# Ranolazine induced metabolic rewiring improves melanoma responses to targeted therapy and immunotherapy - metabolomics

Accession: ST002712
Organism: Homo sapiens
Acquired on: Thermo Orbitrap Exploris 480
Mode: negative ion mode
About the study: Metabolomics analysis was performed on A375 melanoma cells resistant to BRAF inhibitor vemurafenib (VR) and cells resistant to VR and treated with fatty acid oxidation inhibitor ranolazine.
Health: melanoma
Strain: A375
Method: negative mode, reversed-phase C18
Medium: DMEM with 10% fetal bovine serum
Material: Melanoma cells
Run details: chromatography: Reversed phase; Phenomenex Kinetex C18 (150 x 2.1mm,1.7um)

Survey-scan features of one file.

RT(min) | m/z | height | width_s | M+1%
2.83 | 715.609 | 7.5e4 | 1 | -
2.83 | 119.947 | 6.8e4 | 2 | -
2.83 | 158.082 | 6.3e4 | 2 | -
2.83 | 776.554 | 2.7e5 | 2 | -
2.83 | 935.460 | 2.0e5 | 2 | 62
2.83 | 961.475 | 1.4e5 | 2 | -
2.83 | 217.854 | 1.3e5 | 10 | -
2.83 | 419.328 | 1.3e5 | 11 | -
2.83 | 327.180 | 1.2e5 | 3 | -
2.83 | 419.152 | 1.2e5 | 4 | -
2.83 | 137.987 | 1.1e5 | 2 | -
2.83 | 256.997 | 1.1e5 | 11 | -
2.83 | 943.553 | 8.8e4 | 4 | -
2.83 | 214.859 | 8.1e4 | 10 | -
2.83 | 279.127 | 8.0e4 | 2 | -
2.83 | 273.098 | 7.9e4 | 2 | -
2.83 | 273.134 | 7.2e4 | 2 | -
2.83 | 215.389 | 7.1e4 | 3 | -
2.83 | 91.312 | 6.8e4 | 1 | -
2.83 | 208.885 | 5.7e4 | 2 | -
2.83 | 160.911 | 5.4e4 | 1 | -
2.84 | 116.926 | 2.5e5 | 4 | -
2.84 | 116.931 | 2.0e5 | 3 | -
2.84 | 239.060 | 8.3e4 | 2 | -
2.84 | 694.475 | 6.0e4 | 5 | -
2.84 | 365.230 | 2.4e5 | 2 | -
2.84 | 285.083 | 8.9e4 | 1 | -
2.85 | 288.073 | 2.1e5 | 5 | -
2.85 | 117.019 | 1.6e5 | 6 | -
2.85 | 194.049 | 4.4e5 | 6 | -
2.85 | 763.511 | 3.6e5 | 3 | -
2.85 | 611.384 | 2.5e5 | 6 | 45
2.85 | 168.034 | 2.2e5 | 3 | -
2.85 | 215.092 | 2.1e5 | 5 | -
2.85 | 609.510 | 2.0e5 | 4 | -
2.85 | 297.244 | 1.9e5 | 4 | -
2.85 | 91.312 | 1.8e5 | 2 | -
2.85 | 790.532 | 1.5e5 | 3 | -
2.85 | 97.574 | 1.5e5 | 1 | -
2.85 | 228.205 | 1.5e5 | 2 | -
2.85 | 365.164 | 1.1e5 | 2 | -
2.85 | 313.239 | 8.5e4 | 4 | -
2.86 | 227.401 | 7.6e5 | 2 | -
2.86 | 557.479 | 5.8e5 | 3 | 38
2.86 | 407.266 | 4.7e5 | 2 | -
2.86 | 655.534 | 2.7e5 | 2 | -
2.86 | 627.521 | 2.1e5 | 2 | -
2.86 | 583.494 | 2.0e5 | 3 | -
2.86 | 687.578 | 1.7e5 | 4 | -
2.86 | 242.176 | 1.0e5 | 7 | -
2.86 | 737.497 | 9.9e4 | 1 | -
2.86 | 185.118 | 6.8e4 | 2 | -
2.86 | 701.521 | 7.5e5 | 2 | 45
2.86 | 473.385 | 7.2e5 | 3 | 32
2.86 | 73.283 | 5.5e5 | 1 | -
2.86 | 803.662 | 4.9e5 | 2 | 45
2.86 | 641.573 | 3.4e5 | 1 | -
2.86 | 845.618 | 2.6e5 | 3 | 58
2.86 | 719.513 | 1.7e5 | 2 | -
2.86 | 73.395 | 1.7e5 | 1 | -
2.86 | 450.261 | 1.1e5 | 3 | -
2.86 | 740.516 | 8.4e4 | 2 | -
2.87 | 97.323 | 6.3e5 | 3 | -
2.87 | 203.082 | 3.8e5 | 3 | -
2.87 | 766.531 | 2.6e5 | 3 | -
2.87 | 701.503 | 2.6e5 | 2 | -
2.87 | 284.268 | 2.4e5 | 5 | -
2.87 | 97.322 | 1.5e5 | 3 | -
2.87 | 610.513 | 9.1e4 | 2 | -
2.87 | 93.819 | 1.9e5 | 3 | -
2.87 | 433.332 | 1.7e5 | 2 | -
2.87 | 736.492 | 1.5e5 | 4 | -
2.87 | 533.334 | 1.3e5 | 2 | -
2.87 | 628.524 | 1.2e5 | 2 | -
2.87 | 656.537 | 1.2e5 | 2 | -
2.88 | 372.276 | 7.4e5 | 4 | 31
2.88 | 449.258 | 3.5e5 | 4 | -
2.88 | 487.400 | 1.8e5 | 3 | -
2.88 | 763.609 | 1.7e5 | 2 | -
2.88 | 271.228 | 1.6e5 | 4 | -
2.88 | 201.077 | 1.2e5 | 3 | -
2.88 | 246.113 | 1.1e5 | 3 | -
2.88 | 712.492 | 1.1e5 | 3 | -
2.88 | 427.200 | 6.5e5 | 2 | -
2.88 | 720.498 | 5.8e5 | 4 | 64
2.88 | 593.373 | 4.7e5 | 2 | -
2.88 | 785.670 | 3.7e5 | 3 | 49
2.88 | 617.482 | 3.3e5 | 3 | 39
2.88 | 611.329 | 3.0e5 | 1 | 32
2.88 | 91.312 | 2.7e5 | 2 | -
2.88 | 449.294 | 2.2e5 | 4 | -
2.88 | 715.609 | 2.2e5 | 1 | -
2.88 | 776.523 | 2.0e5 | 3 | -
2.88 | 339.327 | 2.0e5 | 4 | -
2.88 | 771.518 | 1.9e5 | 4 | -
2.88 | 669.604 | 1.8e5 | 3 | -
2.88 | 772.528 | 1.7e5 | 4 | -
2.88 | 171.103 | 1.6e5 | 2 | -
2.88 | 551.362 | 1.6e5 | 6 | -
2.88 | 471.333 | 1.4e5 | 2 | -
2.88 | 305.249 | 1.4e5 | 3 | -
2.88 | 847.533 | 1.4e5 | 2 | -
2.88 | 701.540 | 1.4e5 | 3 | -
2.88 | 323.220 | 1.4e5 | 2 | -
2.88 | 93.819 | 1.3e5 | 2 | -
2.88 | 171.139 | 1.2e5 | 2 | -
2.88 | 467.214 | 1.1e5 | 2 | -
2.88 | 91.811 | 1.0e5 | 3 | -
2.88 | 201.113 | 9.1e4 | 2 | -
2.88 | 99.009 | 7.9e4 | 5 | -
2.88 | 313.165 | 7.6e4 | 11 | -
2.89 | 88.004 | 5.1e5 | 4 | -
2.89 | 94.981 | 2.9e5 | 1 | -
2.89 | 75.009 | 1.7e5 | 3 | -
2.89 | 143.108 | 1.2e5 | 2 | -
2.89 | 859.534 | 1.2e5 | 1 | -
2.89 | 203.086 | 1.2e5 | 4 | -
2.89 | 137.987 | 1.1e5 | 3 | -
2.89 | 116.035 | 9.4e4 | 3 | -
2.89 | 255.087 | 9.2e4 | 3 | -
2.89 | 299.044 | 6.6e4 | 6 | -
2.89 | 597.368 | 1.1e5 | 3 | -
2.89 | 256.997 | 1.1e5 | 2 | -
2.89 | 674.485 | 1.0e5 | 3 | -
2.89 | 266.151 | 1.0e5 | 4 | -
2.89 | 579.357 | 9.8e4 | 10 | -
2.89 | 117.931 | 8.5e4 | 3 | -
2.89 | 160.937 | 7.3e4 | 5 | -
2.90 | 943.553 | 8.4e4 | 5 | -
2.90 | 612.386 | 6.3e4 | 2 | -
2.90 | 126.965 | 6.3e4 | 1 | -
2.90 | 341.197 | 1.3e5 | 4 | -
2.90 | 172.958 | 1.1e5 | 4 | -
2.90 | 811.530 | 1.0e5 | 3 | -
2.91 | 403.140 | 6.9e4 | 5 | -
2.91 | 127.040 | 6.2e4 | 9 | -
2.92 | 265.148 | 5.3e5 | 24 | -
2.92 | 441.263 | 4.1e5 | 7 | -
2.92 | 589.336 | 4.0e5 | 3 | 37
2.92 | 389.325 | 3.8e5 | 2 | -
2.92 | 114.020 | 1.9e5 | 2 | -
2.92 | 327.254 | 1.7e5 | 1 | -
2.92 | 99.926 | 1.6e5 | 21 | -
2.92 | 461.203 | 1.5e5 | 2 | -
2.92 | 194.906 | 1.2e5 | 3 | -
2.92 | 657.532 | 1.0e5 | 1 | -
2.92 | 171.048 | 8.0e4 | 8 | -
2.92 | 378.294 | 7.9e4 | 4 | -
2.92 | 688.581 | 6.6e4 | 2 | -
2.92 | 468.136 | 6.4e4 | 2 | -
2.92 | 361.259 | 5.7e4 | 2 | -
2.92 | 789.548 | 6.2e5 | 6 | 21
2.92 | 397.254 | 2.9e5 | 13 | -
2.92 | 72.993 | 1.9e5 | 6 | -
2.92 | 761.535 | 1.4e5 | 2 | -
2.92 | 443.260 | 1.4e5 | 2 | -
2.92 | 677.449 | 1.3e5 | 2 | -
2.92 | 597.510 | 1.2e5 | 2 | -
2.92 | 654.462 | 1.1e5 | 2 | -
2.92 | 143.071 | 9.7e4 | 12 | -
2.92 | 485.349 | 9.5e4 | 1 | -
2.92 | 97.327 | 8.7e4 | 2 | -
2.92 | 229.108 | 8.3e4 | 1 | -
2.92 | 833.518 | 7.7e4 | 2 | -
2.92 | 787.552 | 7.2e4 | 2 | -
2.92 | 405.304 | 5.9e4 | 5 | -
2.92 | 309.174 | 5.7e4 | 3 | -
2.92 | 614.562 | 5.6e4 | 4 | -
2.92 | 267.233 | 3.1e5 | 2 | 23
2.92 | 381.338 | 1.2e5 | 3 | -
2.92 | 168.989 | 7.7e4 | 5 | -
2.92 | 103.040 | 7.1e4 | 9 | -
2.92 | 393.111 | 6.0e4 | 6 | -
2.93 | 159.067 | 6.8e5 | 1 | -
2.93 | 171.067 | 5.3e5 | 2 | -
2.93 | 173.082 | 1.7e5 | 1 | -
2.93 | 143.036 | 1.5e5 | 2 | -
2.93 | 187.061 | 1.2e5 | 4 | -
2.93 | 99.020 | 1.1e5 | 2 | -
2.93 | 185.082 | 7.7e4 | 3 | -
2.93 | 240.081 | 6.2e4 | 2 | -
2.95 | 478.294 | 1.3e5 | 4 | -
2.95 | 736.492 | 6.7e4 | 4 | -
2.95 | 536.406 | 6.0e4 | 2 | -
2.95 | 239.060 | 6.0e4 | 5 | -
2.95 | 279.127 | 5.4e4 | 3 | -
2.95 | 166.994 | 1.1e5 | 23 | -
2.96 | 391.315 | 7.5e5 | 11 | -
2.96 | 455.211 | 1.0e5 | 3 | -
2.96 | 525.201 | 8.6e4 | 4 | -
2.96 | 813.549 | 7.3e4 | 2 | -
2.96 | 257.103 | 6.2e4 | 3 | -
2.96 | 125.900 | 6.0e4 | 4 | -
2.96 | 277.184 | 6.0e4 | 2 | -
2.96 | 561.438 | 5.4e4 | 2 | -
2.96 | 401.291 | 4.8e5 | 4 | 20
2.96 | 227.401 | 3.3e5 | 5 | -
2.96 | 311.296 | 2.5e5 | 4 | 35
2.96 | 669.298 | 1.1e5 | 1 | -
2.96 | 442.266 | 9.5e4 | 6 | -
